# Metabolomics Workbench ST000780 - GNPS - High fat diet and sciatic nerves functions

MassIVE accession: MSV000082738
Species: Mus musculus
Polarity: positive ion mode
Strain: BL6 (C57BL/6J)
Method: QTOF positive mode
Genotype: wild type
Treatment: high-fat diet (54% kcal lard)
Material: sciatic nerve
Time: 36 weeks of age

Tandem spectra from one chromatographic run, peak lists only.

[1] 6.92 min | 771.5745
184.0738	54
185.0768	6
262.2543	7
573.5436	17
591.5521	19
599.4980	10
629.5427	5
630.5433	22
723.4930	15
736.6111	12
753.6053	59
754.6211	8
760.5844	100
761.5837	8

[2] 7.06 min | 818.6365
184.0746	14
633.5797	100
677.5496	8
760.5822	93

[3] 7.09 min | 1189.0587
289.1496	9
937.1082	8
1050.1897	8
1087.6707	8
1120.3621	30
1120.6958	30
1123.7212	7
1173.2596	12
1173.7675	8
1177.7114	9
1178.0447	7
1183.3840	98
1183.7202	100
1184.0552	7

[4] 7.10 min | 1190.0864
289.1507	7
1051.1990	5
1088.3386	8
1121.0260	16
1121.3634	28
1121.6959	10
1140.3685	5
1174.2661	7
1174.7681	5
1178.3833	6
1178.7092	8
1184.0562	32
1184.3882	100
1184.7267	30

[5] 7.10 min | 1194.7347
289.1506	10
937.1083	9
1050.1930	10
1087.6732	9
1120.3605	33
1120.6949	41
1173.2614	13
1177.7092	11
1178.0436	9
1183.3867	100
1183.7214	85
1184.0538	9
1189.0630	10
1189.3958	10

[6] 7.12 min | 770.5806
184.0736	4
341.3058	3
342.3093	5
343.3116	2
627.5326	9
628.5363	11
629.5432	100

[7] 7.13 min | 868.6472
184.0741	11
683.5960	21
810.5994	100

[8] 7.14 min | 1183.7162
289.1524	9
614.3274	8
760.5858	7
786.5984	15
937.0989	10
937.6115	7
993.6511	7
1087.6721	8
1120.3588	12
1120.6924	42
1121.0269	21
1173.7736	11
1178.3867	7
1183.7192	100

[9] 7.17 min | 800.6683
59.0633	2
184.0720	3
264.2688	2
544.5638	1
562.5533	6
620.5934	10
638.6008	6
638.6310	5
724.6050	11
740.4891	7
740.5601	2
742.6001	2
782.6473	11
800.6611	100

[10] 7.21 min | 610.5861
59.0634	46
264.2690	11
311.2589	4
312.2618	8
313.2645	4
337.2732	4
338.2773	8
339.2793	6
534.5224	7
574.5542	6
575.4921	23
592.5623	19
593.5042	6
610.5851	100

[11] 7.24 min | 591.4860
111.1161	4
175.1588	6
219.2103	5
287.2641	8
311.2503	6
311.2576	14
319.2937	7
337.2829	8
389.3726	9
479.4112	4
481.4356	8
499.4474	18
517.4738	8
573.4858	100

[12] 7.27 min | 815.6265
184.0730	18
264.2682	15
339.2913	3
574.5522	6
588.5691	5
600.5681	28
602.5853	4
618.5822	35
636.5920	6
728.5604	12
755.4587	7
780.6309	100
798.6428	60
815.6324	74

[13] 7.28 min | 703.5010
311.2595	8
312.2632	7
313.2753	26
314.2791	23
339.2910	91
340.2951	100
364.2628	51
365.2664	42
390.2786	13
391.2816	13
463.3033	9
561.5254	7
562.5283	64
685.5344	9

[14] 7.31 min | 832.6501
184.0739	14
264.2712	3
647.5981	52
652.6040	5
774.6013	100
814.6555	13

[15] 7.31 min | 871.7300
184.0746	10
264.2725	3
562.5605	4
574.5588	9
587.5336	3
592.5664	15
685.6117	5
685.6373	3
686.6155	100
728.5588	6
754.6174	34
772.6259	11
812.6336	4
813.6155	82

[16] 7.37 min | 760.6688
86.0978	2
125.0001	5
184.0734	100
185.0766	28
742.6276	10
758.1965	6

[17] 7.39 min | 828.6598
184.0736	16
339.2906	5
340.2917	5
390.2757	3
391.2798	2
588.5420	4
648.6126	3
728.5536	5
729.5586	27
768.5076	12
770.6015	100
810.6603	12
828.6558	27

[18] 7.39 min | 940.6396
184.0734	11
746.6030	100
808.7028	4
940.6295	22

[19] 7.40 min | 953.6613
184.0733	15
759.6339	100
953.6622	20

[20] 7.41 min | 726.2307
303.2695	2
337.2725	18
337.2883	3
339.2878	100
388.2599	37
390.2679	3
390.2822	6
462.2939	10
563.5304	2
585.5181	28
585.5623	2
611.4843	5
628.5933	4
709.4489	3

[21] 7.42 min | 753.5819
203.1796	5
269.2272	4
294.3150	5
307.3001	5
308.3025	5
361.2733	92
362.2770	100
392.2921	60
393.2951	55
484.2816	6
485.2832	9
611.5385	4
612.5414	66
735.5519	9

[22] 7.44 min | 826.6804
184.0732	2
264.2684	6
265.2728	5
616.5939	3
626.5862	3
627.5889	7
628.5928	23
630.6074	2
644.5980	3
645.6003	7
646.6038	27
664.6165	5
766.5027	27
808.6567	100

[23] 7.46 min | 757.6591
264.2685	21
265.2719	16
282.2784	2
547.5632	2
558.5584	2
559.5626	14
561.5774	3
576.5691	9
577.5729	44
595.5826	6
739.6240	100

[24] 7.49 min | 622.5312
245.2285	2
251.2358	2
263.2386	4
323.2559	5
325.2722	69
337.2739	62
339.2916	6
513.4708	2
531.4736	2
587.5036	100
605.5094	25

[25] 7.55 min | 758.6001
184.0727	9
266.2818	3
284.2945	6
302.3051	2
312.3257	3
560.5721	4
578.5846	69
596.5945	100
740.6277	10

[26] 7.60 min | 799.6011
184.0735	100
262.2528	7
584.5756	5
601.5704	3
602.5853	15
619.5816	5
627.5307	4
658.5806	7
751.5248	6
764.6365	42
781.6432	17
782.6452	32
788.6112	39
799.5974	8

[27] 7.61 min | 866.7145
59.0629	2
184.0724	1
262.0500	2
262.2509	1
264.2683	2
610.5952	2
628.6016	8
646.6072	1
681.5766	1
790.6500	20
808.5806	1
808.6621	5
863.9453	1
866.7137	100

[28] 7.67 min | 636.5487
263.2366	3
265.2542	2
313.2717	4
314.2767	5
315.2785	3
337.2736	60
339.2889	68
601.5164	100
619.5217	32
636.5519	60

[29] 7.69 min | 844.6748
184.0729	18
646.6140	3
647.6122	10
659.5944	96
664.6251	5
665.6270	16
784.5087	5
784.5922	4
785.5483	2
786.5961	35
809.6502	4
827.6750	19
844.6721	100

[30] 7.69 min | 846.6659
184.0735	12
661.6091	82
667.6407	2
788.6108	100
